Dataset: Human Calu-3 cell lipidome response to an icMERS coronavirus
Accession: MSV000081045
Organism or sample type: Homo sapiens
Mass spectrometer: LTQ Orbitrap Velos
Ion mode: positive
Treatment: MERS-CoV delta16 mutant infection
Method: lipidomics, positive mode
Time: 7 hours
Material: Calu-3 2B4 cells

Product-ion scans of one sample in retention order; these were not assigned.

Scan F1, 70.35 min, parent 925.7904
>25%: 578.6520, 579.6280, 580.6197, 907.8541, 908.8730 | 5-25%: 312.2551, 575.5500, 576.6250, 577.6310, 624.6219, 625.6167, 626.6301, 650.5920, 651.6263, 652.6270, 653.6401, 654.6805, 890.8683 | <5%: 293.2542, 294.1839, 311.2433, 313.2460, 339.3169, 601.7023, 602.6369, 603.6432, 604.6013, 628.6659

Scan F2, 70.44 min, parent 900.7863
>25%: 626.6988, 627.6519, 883.9077 | 5-25%: 313.3263, 550.6006, 551.6462, 552.6588, 553.6470, 577.6600, 578.6806, 579.6557, 600.6588, 601.6455, 625.6622, 865.9084, 883.0003 | <5%: 314.3148, 549.6152, 599.6734, 603.7054, 628.5992, 629.6724, 645.6962, 654.7167, 655.6759, 882.2661

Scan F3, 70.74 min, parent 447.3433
>25%: 85.0262, 141.0283, 289.0793, 307.1905 | 5-25%: 99.0561, 148.9495 | <5%: 429.3985

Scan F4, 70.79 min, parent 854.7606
>25%: 509.5646, 510.5771, 572.5699, 573.5708, 597.5911, 598.5774, 599.5815, 600.6041, 838.8303 | 5-25%: 311.2900, 550.6196, 570.6019, 571.5378, 574.5174, 575.5211, 576.5400, 601.5566, 610.6896, 626.6928, 627.6766, 838.0267 | <5%: 240.2542, 577.6010, 596.6346, 609.6447, 625.7444, 796.8471, 797.9431

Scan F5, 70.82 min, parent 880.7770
>25%: 597.6479, 598.6329, 599.6180, 600.6157, 623.6363, 624.6440, 625.6339, 626.6479 | 5-25%: 574.6331, 575.6283, 576.6194, 596.6508, 601.6215, 602.6456, 627.7115, 822.7683, 863.9553 | <5%: 573.6204, 577.6212, 578.6199, 579.6548

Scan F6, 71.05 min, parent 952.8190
>25%: 605.7653, 606.6593, 607.5956, 653.6210, 934.8932, 935.8394 | 5-25%: 311.2426, 603.6449, 650.5914, 651.6111, 652.6310 | <5%: 293.2506, 294.2208, 312.2286, 339.2869, 604.8181, 624.6091, 649.6171, 678.6305, 679.6539, 917.8760

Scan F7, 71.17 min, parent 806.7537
>25%: 184.0728 | 5-25%: 124.9990, 185.0768, 267.2674, 268.2710, 296.3309 | <5%: 95.0852, 97.1006, 109.1009, 142.1225, 186.0767, 191.9202, 217.1218, 231.1905, 243.8864, 601.4651, 788.8668

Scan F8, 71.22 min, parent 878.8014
>25%: 577.6740, 578.6573, 579.5781, 604.6324, 605.5997 | 5-25%: 603.6381, 861.8484 | <5%: 550.5771, 860.8837

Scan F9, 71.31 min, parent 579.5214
>25%: 239.2707, 240.2555, 265.3000, 266.2758 | 5-25%: 121.1228, 123.1247, 135.1122, 136.1088, 137.1211, 149.1425, 151.1403, 163.1696, 165.1644, 221.2491, 222.2438, 247.2794, 248.2709, 267.2491, 313.3240, 314.3189, 321.3496, 322.3297 | <5%: 138.1476, 150.1126, 152.1600, 166.1590, 323.3331, 522.6853

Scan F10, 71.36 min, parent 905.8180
>25%: 604.6454, 605.6579, 606.6399, 888.8877 | 5-25%: 601.6134, 603.6406, 621.5503, 649.6148 | <5%: 577.6052, 578.5880, 579.7175, 633.6965, 888.0280

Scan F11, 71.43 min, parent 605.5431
>25%: 265.2955, 266.2712 | 5-25%: 135.0748, 149.1104, 151.1387, 163.1346, 247.2675, 248.2859, 267.2501, 293.3185, 321.3281, 322.3182, 339.3705, 340.3527, 341.3442, 530.6395, 531.6342, 548.6502 | <5%: 136.0551, 137.1074, 150.1228, 165.1565, 177.1510, 191.1650, 249.2351, 303.2954, 323.3482, 512.6213

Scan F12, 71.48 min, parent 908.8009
>25%: 563.6082, 625.6072, 891.8293 | 5-25%: 609.5859, 626.5904, 627.5912, 651.5932 | <5%: 311.2366, 599.5731, 603.6230, 623.5834, 624.6115, 635.5884, 649.6088

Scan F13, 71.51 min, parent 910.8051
>25%: 564.6696, 625.6283, 626.6164, 627.6299, 628.6298, 893.9120 | 5-25%: 287.2326, 313.3380, 563.8019, 565.6797, 579.6147, 580.6409, 599.6127, 600.6107, 605.7840, 606.7279, 624.6012, 629.6507, 652.6398, 653.6619, 654.6661, 892.0071, 893.0008 | <5%: 598.6472, 601.6868, 604.7368, 623.6354, 651.6746

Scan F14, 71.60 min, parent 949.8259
>25%: 603.7303, 604.6554, 619.6602, 665.7040, 889.5854, 930.9975, 931.9519, 932.8421 | 5-25%: 313.3072, 577.7094, 578.6248, 591.6495, 602.7981, 620.7062, 625.6498, 649.7004, 650.7659, 651.7162, 653.6686, 664.6336, 667.7120, 674.6249, 679.7736, 693.6160, 890.9081, 891.9368, 893.8834, 914.1793

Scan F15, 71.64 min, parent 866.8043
>25%: 564.6301, 565.6306, 566.6287, 567.6339, 578.6301, 579.6242, 592.6544, 593.6309 | 5-25%: 537.6356, 538.6096, 551.6406, 552.6245, 553.6144, 563.6422, 577.6326, 580.6191, 581.6338, 591.6727, 606.6381, 607.6448, 849.8962 | <5%: 311.2454, 595.6676, 605.6453, 609.7188, 610.6513, 621.7556, 848.9014

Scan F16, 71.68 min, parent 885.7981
>25%: 537.5847, 538.5709, 868.8406 | 5-25%: 579.6899, 601.5746, 603.6064, 611.5876, 612.5958, 626.5804, 629.6153, 867.9341 | <5%: 289.1986, 313.2063, 536.6507, 563.5872, 564.5784, 625.6014, 627.6468, 628.6265

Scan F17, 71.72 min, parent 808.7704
>25%: 184.0726 | 5-25%: 146.9816, 535.4679, 537.4821, 549.4821, 625.5151 | <5%: 95.0847, 97.1002, 109.1006, 123.1160, 137.1339, 223.1719, 273.9496, 312.3253, 382.9607, 495.0045, 509.4565, 521.4549, 550.6557, 551.5027, 563.5073, 603.5368, 652.1582, 748.4678

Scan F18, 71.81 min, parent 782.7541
>25%: 146.9816, 184.0727 | 5-25%: 265.9907, 323.9993, 351.2239, 482.0208, 491.0977, 521.4384, 523.4704, 537.4810, 577.5166, 599.4989 | <5%: 131.0672, 333.7473, 391.2014, 595.8534

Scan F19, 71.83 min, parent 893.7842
>25%: 563.6562, 611.6416 | 5-25%: 313.2694, 369.3367, 579.6759, 591.6686, 592.6665, 593.6617, 594.6797, 605.6600, 606.6664, 619.6956, 637.6853, 651.6483, 653.6496, 875.8971, 876.9446 | <5%: 295.2602, 577.6063, 578.6363, 580.7501, 590.6663, 604.6870, 607.6801, 608.6681, 618.7139, 620.6998, 625.7064

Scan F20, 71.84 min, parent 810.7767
>25%: 184.0726, 537.4865, 551.5005 | 5-25%: 146.9817, 523.4714, 565.5197, 627.5310 | <5%: 95.0848, 112.8497, 113.9466, 192.0138, 239.2354, 264.2688, 274.0028, 349.3481, 405.9658, 463.1055, 542.3381, 631.6647, 633.5855, 637.4552, 751.5185

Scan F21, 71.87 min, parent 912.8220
>25%: 564.6605, 565.6446, 895.9232 | 5-25%: 315.3514, 563.6742, 579.6544, 580.5991, 612.6423, 613.6666, 627.6689, 628.6447, 655.6934, 893.9425, 895.1295 | <5%: 316.3124, 371.4352, 601.6463, 611.6813, 629.6498, 652.6677, 653.6882, 654.6459, 656.6653, 896.6080

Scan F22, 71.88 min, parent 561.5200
>25%: 289.2759, 307.3022, 543.6417 | 5-25%: 120.9570, 123.0997, 135.0219, 137.0644, 149.0319, 151.0360, 163.0380, 165.0692, 177.1057, 179.0978, 191.1558, 193.2034, 205.2041, 219.1551, 233.2199, 237.2650, 247.2281, 263.2585, 279.2501, 281.2211, 295.2750, 305.2566, 319.3548 | <5%: 207.1801, 209.2016

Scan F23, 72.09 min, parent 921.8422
>25%: 577.5568, 592.6126, 593.7063, 865.8270, 903.9149 | 5-25%: 578.5015, 579.5859, 583.5574, 589.7077, 591.6149, 601.5827, 605.6047, 620.5738, 621.5948, 622.6865, 633.7201, 634.6013, 637.7411, 638.7034, 639.5833, 651.5812, 655.7713, 665.7029, 809.8146, 861.7509, 863.8375, 903.0383, 904.8276

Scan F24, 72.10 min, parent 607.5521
>25%: 265.2682, 266.2801, 267.3024, 268.2872, 590.7986 | 5-25%: 135.0591, 137.0864, 149.1225, 151.1301, 163.1534, 165.1416, 239.2523, 247.2801, 248.2702, 249.2610, 293.3033, 294.3283, 300.3754, 321.3264, 322.3589, 323.3558, 341.3859, 342.3713, 532.6423, 550.8633, 588.7501 | <5%: 240.2571, 551.5656

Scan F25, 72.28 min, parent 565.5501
>25%: 225.1673, 239.2012, 253.0996, 281.2267, 297.2542, 309.3575, 325.3376, 547.6954, 548.5234 | 5-25%: 113.1169, 122.9484, 127.0237, 137.0588, 141.0584, 155.1502, 169.1865, 183.1260, 263.3020, 267.2553, 282.3054, 291.2342, 299.3413, 307.3364, 308.3531, 327.2481, 505.3302, 507.4069, 546.8290

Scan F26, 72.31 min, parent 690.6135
>25%: 184.0730 | 5-25%: 91.8645, 95.0855, 136.1626, 298.1541, 373.4449, 492.3039, 624.2916, 679.9260

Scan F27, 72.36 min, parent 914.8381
>25%: 566.6352, 897.9010 | 5-25%: 565.6272, 567.6205, 612.5984, 613.6252, 629.6323, 630.6500, 640.6665, 641.7733, 896.0171, 897.1535 | <5%: 563.6151, 564.6577, 587.6064, 593.7085, 607.7166, 614.6753, 615.6285, 627.6591, 631.6471, 654.7465, 655.6202, 657.6637, 659.6571, 898.5612

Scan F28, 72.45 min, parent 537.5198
>25%: 225.1384, 263.2411, 281.1925, 297.2401 | 5-25%: 99.0273, 113.0190, 123.0145, 125.0400, 127.0963, 141.0153, 155.0496, 169.1887, 183.1477, 239.1253, 257.3210, 519.4478 | <5%: 137.0678, 151.0163, 165.1429, 167.2187, 179.1093, 207.2495, 221.2122, 269.3322, 309.3203, 477.4846, 504.1799, 520.3573

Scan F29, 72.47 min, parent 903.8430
>25%: 603.6254, 604.6257, 886.8757 | 5-25%: 602.7183, 605.6738, 606.7401, 885.8553 | <5%: 576.6383, 577.6512, 578.5697, 579.7324, 580.7356, 601.6936, 619.6931, 621.7303, 629.7328, 630.7839, 632.7233, 646.8418, 709.0532, 869.0035

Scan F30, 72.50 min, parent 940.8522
>25%: 592.6525, 593.6376, 923.9400 | 5-25%: 315.2417, 591.6561, 607.7437, 640.6863, 641.6701, 653.7024, 655.6824, 880.7548, 922.0223, 923.1511 | <5%: 608.7228, 612.6356, 613.6354, 639.7026, 652.6160, 654.8085, 656.6570

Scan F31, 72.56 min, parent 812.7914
>25%: 537.6102, 538.6415, 539.6320, 794.0176, 794.9627, 795.8671 | 5-25%: 184.0433, 474.6791, 489.4273, 552.7341, 553.7263, 560.8105, 566.7157, 567.7041, 627.6261, 649.7654, 753.6794, 755.1564, 777.2391, 796.8380 | <5%: 523.6556, 525.6527, 565.8214, 739.5299, 752.7347, 757.0167, 777.9526, 781.1229

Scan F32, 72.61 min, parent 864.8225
>25%: 563.6491, 564.6513, 565.6577, 577.6556, 590.6752, 591.6713, 848.0355 | 5-25%: 551.7108, 566.7556, 567.7627, 578.6901, 579.6601, 589.7879, 593.7853, 605.7252, 846.3630, 847.1886 | <5%: 537.6655, 538.6464, 549.6262, 562.6862, 576.9017, 592.7483, 604.6505, 609.3161, 619.7192, 830.0731

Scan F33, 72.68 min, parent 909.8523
>25%: 579.6277, 606.6614, 607.6375, 608.6298, 609.6254, 610.6321 | 5-25%: 578.5870, 580.5965, 581.6246, 582.6266, 605.6361, 634.6620, 635.6593, 636.6447, 892.8938 | <5%: 552.5411, 577.6350, 625.6323, 627.6249, 639.6984, 653.5715, 891.8801

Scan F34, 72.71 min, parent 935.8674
>25%: 579.6243, 605.7246, 606.6774, 607.6596, 608.6765, 632.6965, 633.6906, 634.7067, 635.7078, 636.6965, 661.7154, 662.7266, 918.9911 | 5-25%: 550.6013, 551.6726, 577.6367, 578.6329, 580.6328, 604.6631, 651.7313, 660.7382, 663.8121, 664.7978, 917.9549 | <5%: 552.6558, 603.6125, 631.6534, 689.7242

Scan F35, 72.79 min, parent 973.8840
>25%: 604.7839, 618.7665, 645.7847, 646.7917, 660.7574, 673.7816, 674.7850, 956.0847, 957.0530 | 5-25%: 311.3725, 589.7288, 590.7162, 591.7360, 592.7684, 603.6258, 606.7592, 617.6900, 632.7646, 649.6563, 659.7217, 672.8079, 685.8923, 686.8248, 688.8608, 691.7882, 699.9266, 700.7938, 939.1355

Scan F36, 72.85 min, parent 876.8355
>25%: 577.6124, 603.6404 | 5-25%: 575.6204, 605.6425, 859.9009 | <5%: 549.5793, 563.5915, 579.6188, 591.6750, 859.0339

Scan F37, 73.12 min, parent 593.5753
>25%: 155.0924, 169.1572, 281.2333, 290.3097, 291.3190, 308.3480, 309.3586, 310.3073, 325.3981 | 5-25%: 113.0512, 127.0321, 135.1209, 137.1029, 141.0610, 178.2091, 179.2300, 248.2821, 249.2876, 254.3046, 255.3171, 289.3070, 292.3271, 319.3767, 322.3805, 323.3567, 324.3367, 327.4039, 575.5604

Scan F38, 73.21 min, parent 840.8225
>25%: 184.0729, 794.9509 | 5-25%: 117.1412, 140.9622, 142.9136, 281.8600, 371.2662, 472.2905, 524.1763, 524.3527, 530.8947, 542.6976, 621.4737, 702.7046

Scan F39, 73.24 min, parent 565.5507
>25%: 155.1512, 183.1537, 253.2030, 281.2521, 291.2552, 297.2323, 309.2454, 547.4632 | 5-25%: 113.0213, 122.9922, 127.0598, 141.0491, 165.1424, 169.0215, 197.2111, 211.2428, 225.2707, 239.2061, 263.2368, 267.2963, 282.2562, 325.3988, 327.3443, 505.4948, 548.4506 | <5%: 137.0720, 151.0850, 337.3056

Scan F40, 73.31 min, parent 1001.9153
>25%: 618.7499, 673.7678, 688.8262, 701.8408, 702.7832, 719.7800, 984.0125, 985.0510 | 5-25%: 293.3285, 311.1913, 591.9276, 592.7797, 603.7300, 604.7723, 617.6823, 631.8965, 632.7939, 645.7497, 646.7903, 649.7717, 660.8836, 674.8526, 687.8539, 714.8911, 716.8640, 966.2876 | <5%: 713.8270, 967.0818

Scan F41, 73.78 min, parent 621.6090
>25%: 155.0540, 183.1495, 197.1794, 211.1487, 281.2979, 337.3900, 338.4007, 346.3699, 363.3974, 364.4412, 365.3948, 391.4542, 392.4606, 427.1152, 603.5921, 604.7281 | 5-25%: 141.1053, 169.1092, 225.2071, 239.2605, 282.3500, 297.3511, 310.3694, 319.3496, 324.3043, 561.4321, 565.3746, 602.8817

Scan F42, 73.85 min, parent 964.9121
>25%: 577.6877, 578.6752, 579.6652, 663.8218, 664.8301, 665.8171, 690.8323, 691.7937 | 5-25%: 550.6651, 605.6997, 606.7020, 607.7077, 661.7413, 662.7933, 689.8632, 692.7937, 693.8879, 947.1054, 948.0359 | <5%: 549.6282, 551.6476, 580.6445, 634.7482, 635.7515, 636.7292, 718.8291, 719.8450

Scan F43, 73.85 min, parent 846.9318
>25%: 846.9335 | 5-25%: 590.6586 | <5%: 534.5959, 535.5995, 562.6273, 591.6620, 594.6532, 828.9261, 829.9288

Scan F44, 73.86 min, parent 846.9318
>25%: 590.8108, 829.0452 | 5-25%: 534.7335, 830.0604

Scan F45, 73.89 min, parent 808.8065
>25%: 184.0728, 423.4186 | 5-25%: 95.0851, 146.9818, 311.2933, 339.3248, 367.3565, 369.3720, 395.3869, 451.4486, 479.4806, 507.5118, 535.4748, 535.5428, 537.4851, 549.4836, 625.5149 | <5%: 97.1006, 109.1010, 111.1165, 265.2507, 285.2790, 313.3121, 341.3383, 353.3395, 397.4022, 425.4357, 493.4935

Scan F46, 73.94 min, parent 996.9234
>25%: 211.1255, 243.2116, 272.3199, 300.0819, 305.7548, 313.0123, 328.2994, 368.1915, 467.4267, 599.5824, 713.6257, 745.5096, 789.5603, 796.6745, 845.7258, 901.4991, 916.0832, 936.8074, 938.8641

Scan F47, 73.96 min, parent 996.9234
>25%: 647.7975, 650.7286, 651.8661, 979.0324, 979.9852 | 5-25%: 649.5974, 695.8426, 712.7280, 713.6819, 723.7840, 739.7904, 908.9998, 911.8455, 922.9001, 936.9024, 938.9711 | <5%: 626.7006, 627.6491, 628.6599, 629.6205, 675.7679, 697.7749, 714.8541, 722.6735, 937.7977, 952.9111, 961.3668, 962.2310

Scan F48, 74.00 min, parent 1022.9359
>25%: 675.7701, 1005.9920 | 5-25%: 639.7160, 653.7102, 673.7331, 676.7807, 677.8335, 721.7092, 723.7980, 937.9468, 1004.9940 | <5%: 611.6899, 647.7689, 655.7228, 701.9000, 735.7926, 739.7978, 749.7254, 763.8215, 962.6948, 965.0699

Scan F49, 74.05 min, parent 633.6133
>25%: 377.3607, 615.6102, 616.5087 | 5-25%: 193.2200, 211.1861, 239.2580, 247.3001, 253.2731, 265.2803, 295.2391, 321.3184, 333.3599, 349.3134, 351.4201, 359.3769, 365.4338, 373.4514, 387.3849, 391.3478, 405.4445, 501.3043, 559.6624, 572.4971, 573.4439, 574.4517, 575.4957, 577.5152, 597.6492

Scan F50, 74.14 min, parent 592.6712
>25%: 574.6458

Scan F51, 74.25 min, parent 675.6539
>25%: 307.3075, 373.4389, 374.4127, 391.4480, 392.4668, 393.3972, 657.7352 | 5-25%: 149.0193, 151.0505, 179.1576, 197.1068, 205.1998, 233.2201, 247.1948, 253.2835, 261.2400, 265.2424, 317.3731, 323.3461, 325.3603, 363.3686, 419.4601, 601.4542, 615.5527, 616.4919, 617.5667, 657.0411, 658.7109
